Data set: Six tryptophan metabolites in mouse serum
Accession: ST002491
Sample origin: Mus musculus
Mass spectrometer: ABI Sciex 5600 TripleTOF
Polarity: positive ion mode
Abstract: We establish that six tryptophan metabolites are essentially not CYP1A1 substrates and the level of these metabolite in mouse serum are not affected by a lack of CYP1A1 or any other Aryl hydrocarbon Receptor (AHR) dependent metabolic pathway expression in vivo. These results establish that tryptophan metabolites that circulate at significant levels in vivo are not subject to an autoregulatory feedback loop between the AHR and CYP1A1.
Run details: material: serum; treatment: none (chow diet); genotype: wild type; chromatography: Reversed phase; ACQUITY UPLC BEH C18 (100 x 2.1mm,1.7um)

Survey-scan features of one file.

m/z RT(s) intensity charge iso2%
816.579 1088 2.7e3 - -
731.601 1088 2.6e3 1 -
812.536 1088 2.5e3 - -
614.397 1088 2.0e3 1 -
826.532 1088 1.9e3 1 -
814.558 1088 1.9e3 1 -
814.680 1088 1.9e3 1 -
561.484 1088 1.8e3 - -
788.550 1088 1.7e3 - -
800.571 1088 1.6e3 - -
842.569 1088 1.5e3 1 -
211.168 1088 1.4e3 - -
703.565 1088 1.4e3 - -
225.183 1088 1.3e3 - -
772.581 1090 2.0e4 1 14
734.565 1090 1.3e4 1 13
794.570 1090 1.1e4 1 -
818.590 1090 5.5e3 1 108
770.564 1090 2.1e3 - -
801.679 1090 1.8e3 - -
740.518 1090 1.8e3 - -
742.568 1090 1.7e3 1 -
840.570 1090 1.5e3 - -
817.569 1090 1.5e3 - -
841.578 1090 1.4e3 - -
803.599 1090 1.3e3 - -
745.589 1090 1.3e3 - -
808.577 1093 1.4e5 1 10
331.262 1093 1.3e4 1 -
814.627 1093 3.2e3 1 -
663.449 1093 2.6e3 - -
313.272 1093 1.6e3 - -
890.758 1098 2.3e3 - -
357.299 1098 1.5e3 - -
457.348 1103 1.8e3 - -
816.538 1106 2.2e3 1 -
552.400 1114 1.3e4 1 6
766.552 1119 4.0e3 - -
407.747 1119 1.5e3 2 -
815.805 1119 1.5e3 - -
431.747 1122 1.7e3 2 -
478.326 1124 3.2e3 1 -
779.545 1124 1.5e3 - -
764.552 1127 1.7e3 - -
664.451 1127 1.5e3 - -
826.588 1129 1.3e3 - -
807.569 1132 3.1e5 - -
357.298 1132 1.4e4 1 -
339.288 1132 3.2e3 1 -
795.600 1132 2.9e3 - -
813.683 1134 2.3e3 - -
804.004 1134 1.6e3 - -
756.155 1134 1.5e3 - -
794.054 1134 1.3e3 - -
578.414 1137 2.7e3 - -
814.800 1137 2.5e3 - -
744.549 1137 2.0e3 - -
429.371 1137 1.4e3 1 -
829.051 1137 1.3e3 - -
758.566 1140 3.5e5 - -
806.566 1140 3.2e5 - -
761.575 1140 5.8e3 1 -
422.760 1140 2.6e3 2 -
767.556 1140 2.4e3 - -
730.535 1140 2.4e3 1 -
795.563 1140 1.6e3 - -
801.542 1140 1.3e3 2 -
844.525 1140 1.3e3 - -
840.278 1142 2.6e3 - -
821.582 1142 2.1e3 - -
793.551 1142 2.0e3 - -
891.811 1142 1.9e3 - -
805.056 1142 1.4e3 - -
799.589 1142 1.3e3 - -
856.564 1145 1.6e3 1 -
759.570 1147 2.6e5 1 -
398.760 1147 2.7e3 2 -
817.556 1147 1.7e3 2 -
841.334 1147 1.6e3 - -
778.056 1147 1.4e3 - -
